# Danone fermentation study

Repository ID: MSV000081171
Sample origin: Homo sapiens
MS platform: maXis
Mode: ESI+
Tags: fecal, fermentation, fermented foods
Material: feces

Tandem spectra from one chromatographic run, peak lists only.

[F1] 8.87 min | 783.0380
Ion m/z = 783.0323,781.0580,780.5508,779.5361,763.5175,763.0154,762.5151,261.1718,203.1287,87.0430
RelativeIntensity = 100,20,13,17,19,27,26,18,16,76

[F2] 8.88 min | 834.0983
Ion m/z = 337.1065,302.2088,273.1926,244.1661,233.1762,215.1461,175.1314,157.1233,117.0906,115.0759
RelativeIntensity = 31,22,29,27,33,27,85,23,100,24

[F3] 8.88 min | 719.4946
Ion m/z = 719.4927,717.5184,717.0151,206.1376,175.1298,157.1176,137.1091,117.0915,115.0762,99.0793
RelativeIntensity = 100,14,14,4,5,6,4,11,4,5

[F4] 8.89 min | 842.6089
Ion m/z = 842.6028,841.0945,840.1325,737.5004,337.1060,331.2324,233.1763,175.1329,117.0912,81.0302
RelativeIntensity = 100,16,16,15,34,20,19,20,42,15

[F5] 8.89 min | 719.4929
Ion m/z = 719.4973,717.5263,717.0099,190.9006,175.1341,157.1159,117.0891,108.0844,99.0799,87.0423
RelativeIntensity = 100,9,8,4,10,4,5,7,5,10

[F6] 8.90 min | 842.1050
Ion m/z = 842.1080,839.9251,563.3863,447.2881,389.2519,337.1032,302.2092,233.1741,175.1337,117.0907
RelativeIntensity = 100,14,17,14,16,25,14,26,31,41

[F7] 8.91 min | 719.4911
Ion m/z = 719.4941,717.9724,717.5278,717.0223,337.1078,264.1870,233.1751,175.1304,157.1235,117.0945
RelativeIntensity = 100,5,20,13,6,7,9,6,16,8

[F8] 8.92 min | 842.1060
Ion m/z = 842.1036,840.1364,834.0997,621.4164,563.3841,505.3326,389.2520,337.1127,175.1338,117.0917
RelativeIntensity = 100,13,9,16,12,10,10,12,15,29

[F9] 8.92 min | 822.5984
Ion m/z = 820.5490,291.2190,262.1936,233.1757,204.1572,175.1316,117.0913,115.0737,108.0856,99.0797
RelativeIntensity = 22,25,39,62,28,73,100,51,35,22

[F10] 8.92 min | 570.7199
Ion m/z = 570.7213,568.5752,567.5737,311.3227,283.2823,282.2805,273.1883,175.1293,117.0917,87.0425
RelativeIntensity = 100,7,16,15,11,9,6,8,9,6

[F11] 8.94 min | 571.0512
Ion m/z = 571.0533,567.5770,312.3113,311.3082,310.3081,284.2942,283.2807,273.1877,157.1078,117.0899
RelativeIntensity = 100,6,5,8,6,6,8,9,5,10

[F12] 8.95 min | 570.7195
Ion m/z = 570.7198,567.5727,389.2490,312.3180,311.3141,310.3151,284.2914,283.2809,282.2859,247.8291
RelativeIntensity = 100,23,5,10,17,4,7,13,11,5

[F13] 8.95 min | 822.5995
Ion m/z = 349.2474,320.2405,291.2138,262.1942,233.1746,204.1549,175.1324,117.0908,115.0739,108.0881
RelativeIntensity = 26,24,50,38,53,49,100,69,35,28

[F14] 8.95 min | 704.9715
Ion m/z = 704.9672,702.9991,702.4905,701.9899,365.1357,256.8212,235.1600,184.0697,157.1219,99.0802
RelativeIntensity = 100,19,38,38,62,10,18,13,9,11

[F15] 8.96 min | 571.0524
Ion m/z = 571.0572,567.5710,312.3147,311.3175,310.3091,284.2936,283.2803,282.2784,273.1895,215.1514
RelativeIntensity = 100,14,9,14,7,7,37,9,6,7

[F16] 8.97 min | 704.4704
Ion m/z = 704.4713,702.4933,701.9882,543.3672,366.1408,365.1387,273.2112,270.2334,184.0758,99.0790
RelativeIntensity = 100,11,14,5,6,36,4,4,10,4

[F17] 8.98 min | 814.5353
Ion m/z = 814.5381,812.5555,812.0549,791.5197,588.5600,587.5484,337.1036,190.9020,117.0878,87.0451
RelativeIntensity = 100,32,28,20,7,7,16,10,8,27

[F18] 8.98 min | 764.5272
Ion m/z = 764.5281,762.8826,762.5468,554.3644,305.8747,267.1745,175.1338,117.0904,99.0794,87.0414
RelativeIntensity = 100,28,34,11,13,13,14,15,12,24

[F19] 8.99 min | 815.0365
Ion m/z = 815.0366,813.0630,812.5645,812.0541,792.5333,792.0449,791.5329,337.1037,203.1299,87.0450
RelativeIntensity = 100,18,25,34,7,8,12,6,8,22

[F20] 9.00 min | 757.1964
Ion m/z = 754.5999,754.5397,525.3536,496.3212,467.3116,447.3004,380.7563,175.1331,117.0898,99.0793
RelativeIntensity = 68,53,70,54,47,53,47,100,73,70

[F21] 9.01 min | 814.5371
Ion m/z = 814.5399,812.5625,812.0583,792.0367,791.5313,764.2051,678.5925,203.1245,117.0868,87.0421
RelativeIntensity = 100,26,22,8,11,4,3,6,4,13

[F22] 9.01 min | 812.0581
Ion m/z = 812.0605,810.0745,809.5748,792.0376,791.5363,203.1264,200.1216,117.0918,87.0446,81.0314
RelativeIntensity = 100,33,35,39,27,18,24,20,65,21

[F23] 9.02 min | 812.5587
Ion m/z = 812.5583,810.5852,810.0828,809.5754,792.5432,792.0334,791.5362,337.1056,203.1278,87.0436
RelativeIntensity = 100,19,16,33,19,30,24,12,23,95

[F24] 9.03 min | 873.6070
Ion m/z = 873.6073,872.0580,871.6270,871.5771,871.1218,869.6468,786.5057,764.5302,264.1805,117.0872
RelativeIntensity = 100,5,19,7,16,5,6,7,5,5

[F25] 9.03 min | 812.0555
Ion m/z = 812.0564,810.0751,809.5982,792.5338,792.0389,791.5365,203.1294,117.0930,87.0436,81.0297
RelativeIntensity = 100,21,9,12,19,31,9,11,35,15

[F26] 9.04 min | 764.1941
Ion m/z = 764.1884,762.5612,762.1938,761.8561,756.8544,351.2251,175.1303,117.0904,101.0716,87.0435
RelativeIntensity = 100,13,7,7,8,13,7,12,9,15

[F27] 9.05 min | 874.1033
Ion m/z = 874.1066,872.5817,872.1315,872.0640,871.6302,871.1216,233.1727,176.1274,175.1341,117.0924
RelativeIntensity = 100,16,17,5,26,24,4,3,7,8

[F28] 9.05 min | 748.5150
Ion m/z = 748.5132,746.5391,746.0330,745.5157,745.1803,744.8489,175.1328,117.0907,108.0851,87.0435
RelativeIntensity = 100,22,18,16,32,19,12,32,14,15

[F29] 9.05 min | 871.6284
Ion m/z = 871.6216,869.9943,867.5626,795.5432,786.0703,622.4173,186.1227,175.1306,117.0879,81.0316
RelativeIntensity = 100,19,18,27,14,13,16,22,16,22

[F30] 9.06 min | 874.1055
Ion m/z = 874.1071,872.5924,872.1371,871.6293,871.1256,870.6135,447.2924,233.1711,175.1281,117.0903
RelativeIntensity = 100,10,14,15,22,4,2,3,3,5

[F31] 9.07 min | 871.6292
Ion m/z = 871.6318,867.6525,737.4968,389.2496,338.1133,233.1743,175.1332,133.0856,117.0922,81.0307
RelativeIntensity = 100,13,17,15,13,15,34,13,54,12

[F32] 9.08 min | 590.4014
Ion m/z = 590.4017,588.5546,588.3878,587.5495
RelativeIntensity = 41,38,5,100

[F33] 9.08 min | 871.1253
Ion m/z = 871.1314,868.6530,563.3735,389.2507,337.1105,233.1751,186.1237,175.1317,117.0906,99.0784
RelativeIntensity = 100,13,19,11,12,12,11,12,35,16

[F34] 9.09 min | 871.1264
Ion m/z = 871.1246,868.6453,860.1368,679.4545,621.4093,505.3322,447.2927,244.1649,175.1348,117.0915
RelativeIntensity = 100,13,12,11,11,15,13,12,15,22

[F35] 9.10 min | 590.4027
Ion m/z = 590.4042,588.5519,588.4180,587.5475,438.2866,310.3076,247.8344,186.1258,117.0888,81.0303
RelativeIntensity = 70,54,4,100,4,7,6,8,8,6

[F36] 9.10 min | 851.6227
Ion m/z = 807.9940,407.3084,349.2564,291.2126,262.1973,233.1704,175.1319,117.0904,115.0742,99.0783
RelativeIntensity = 20,14,28,49,31,60,100,83,16,19

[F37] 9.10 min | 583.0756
Ion m/z = 505.3331,310.3181,282.2859,267.1791,247.8298,215.1496,186.1260,175.1302,117.0900,81.0319
RelativeIntensity = 89,87,70,69,76,100,90,98,89,89

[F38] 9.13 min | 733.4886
Ion m/z = 733.4875,731.5219,731.0013,730.5105,264.1805,235.1611,206.1413,157.1214,99.0794,87.0451
RelativeIntensity = 100,13,14,9,7,7,8,9,13,8

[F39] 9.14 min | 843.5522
Ion m/z = 843.5561,841.9099,841.5785,841.0784,840.9022,821.0513,820.5454,337.1034,313.1882,87.0440
RelativeIntensity = 100,7,33,32,6,11,9,11,5,31

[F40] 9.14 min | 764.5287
Ion m/z = 764.5262,762.8772,762.5394,762.2039,467.3056,273.1865,175.1361,117.0934,101.0724,87.0443
RelativeIntensity = 100,11,6,6,7,6,6,11,6,6

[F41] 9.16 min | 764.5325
Ion m/z = 764.5262,762.8730,762.5395,496.8369,380.2466,331.2200,267.1761,233.1775,186.1214,157.1240
RelativeIntensity = 100,17,8,7,6,5,9,5,7,5

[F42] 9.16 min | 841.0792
Ion m/z = 841.0816,837.5673,821.5608,821.0559,820.5422,792.0280,762.5203,341.1885,337.1076,87.0439
RelativeIntensity = 100,22,19,25,51,19,15,18,36,59

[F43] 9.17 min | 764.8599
Ion m/z = 764.8630,763.2109,762.8714,762.5353,679.4617,621.4265,438.2923,305.8702,175.1326,117.0896
RelativeIntensity = 100,28,27,37,10,11,10,11,12,11

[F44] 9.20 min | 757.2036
Ion m/z = 496.3307,467.3105,438.2921,305.8700,273.1884,233.1759,175.1315,157.1228,117.0902,101.0947
RelativeIntensity = 64,85,66,74,77,64,99,63,100,57

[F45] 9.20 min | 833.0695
Ion m/z = 258.1561,233.1749,229.1459,203.1177,200.1222,145.0835,117.0909,99.0809,87.0453,81.0330
RelativeIntensity = 30,18,31,29,35,20,65,35,100,20

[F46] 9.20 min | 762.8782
Ion m/z = 762.8726,761.2128,737.5026,679.4509,467.3111,364.2512,175.1339,117.0891,99.0795,87.0456
RelativeIntensity = 100,24,33,30,26,36,26,40,28,29

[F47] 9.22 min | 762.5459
Ion m/z = 761.0312,737.4979,679.4661,525.3499,438.2902,389.2493,233.1751,117.0918,99.0811,87.0437
RelativeIntensity = 59,75,56,63,58,78,66,78,100,75

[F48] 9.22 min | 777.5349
Ion m/z = 777.5417,775.5463,775.0726,774.5446,435.8071,258.1664,200.1225,157.1231,101.0707,87.0427
RelativeIntensity = 100,18,14,10,10,9,16,10,11,23

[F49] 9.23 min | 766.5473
Ion m/z = 764.8608,764.5287,764.1906,763.8460,763.5240,763.2113,763.0117,762.8720,157.1210,99.0807
RelativeIntensity = 63,100,83,11,8,10,13,8,9,6

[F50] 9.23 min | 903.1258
Ion m/z = 903.1336,901.6083,901.1495,900.6573,900.1346,587.5689,371.2472,224.1666,117.0879,87.0472
RelativeIntensity = 100,14,7,13,20,6,7,6,7,6

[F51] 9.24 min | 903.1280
Ion m/z = 903.1257,901.6250,901.1507,900.6467,900.1465,899.2693,302.7184,175.1360,157.1199,117.0919
RelativeIntensity = 100,16,13,17,25,5,5,5,5,6

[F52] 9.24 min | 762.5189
Ion m/z = 762.5147,760.5336,563.3734,554.3746,447.2914,389.2530,175.1292,157.1227,117.0898,81.0308
RelativeIntensity = 100,18,14,17,26,21,28,33,25,19

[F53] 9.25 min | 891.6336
Ion m/z = 563.3914,389.2586,360.2514,273.1889,244.1679,233.1740,186.1243,175.1313,117.0900,101.0945
RelativeIntensity = 29,29,28,51,38,87,39,56,100,30

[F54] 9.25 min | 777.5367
Ion m/z = 777.5363,775.5500,775.0598,621.4151,371.2421,244.1731,233.1773,186.1196,117.0922,99.0778
RelativeIntensity = 100,7,27,6,5,6,9,5,8,6

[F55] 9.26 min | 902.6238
Ion m/z = 902.6232,900.9512,900.6468,900.1472,587.5580,563.3794,215.1406,175.1305,117.0918,81.0300
RelativeIntensity = 100,3,18,30,5,4,4,6,7,4

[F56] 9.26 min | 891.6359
Ion m/z = 302.2139,291.2174,273.1873,233.1765,215.1438,186.1246,175.1317,117.0892,115.0735,99.0796
RelativeIntensity = 56,64,91,53,48,60,100,93,54,50

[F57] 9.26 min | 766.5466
Ion m/z = 764.8621,764.5283,764.1927,763.5180,763.2113,763.0208,762.5151,206.1384,117.0890,99.0821
RelativeIntensity = 53,100,64,9,9,12,6,5,7,5

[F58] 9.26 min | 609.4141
Ion m/z = 609.4162,607.5150,596.2840,514.2541,302.2025,293.1815,215.1433,117.0927,87.0282,81.0299
RelativeIntensity = 100,8,5,6,8,5,11,8,8,8

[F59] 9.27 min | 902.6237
Ion m/z = 902.6243,900.6463,900.1520,899.6279,899.1399,563.3763,293.2097,273.6954,175.1309,117.0910
RelativeIntensity = 100,20,21,3,3,3,2,2,2,4

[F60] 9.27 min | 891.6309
Ion m/z = 621.4213,561.3599,331.2266,273.1915,233.1750,215.1467,175.1334,117.0902,99.0787,81.0309
RelativeIntensity = 45,41,54,52,88,52,51,100,39,41
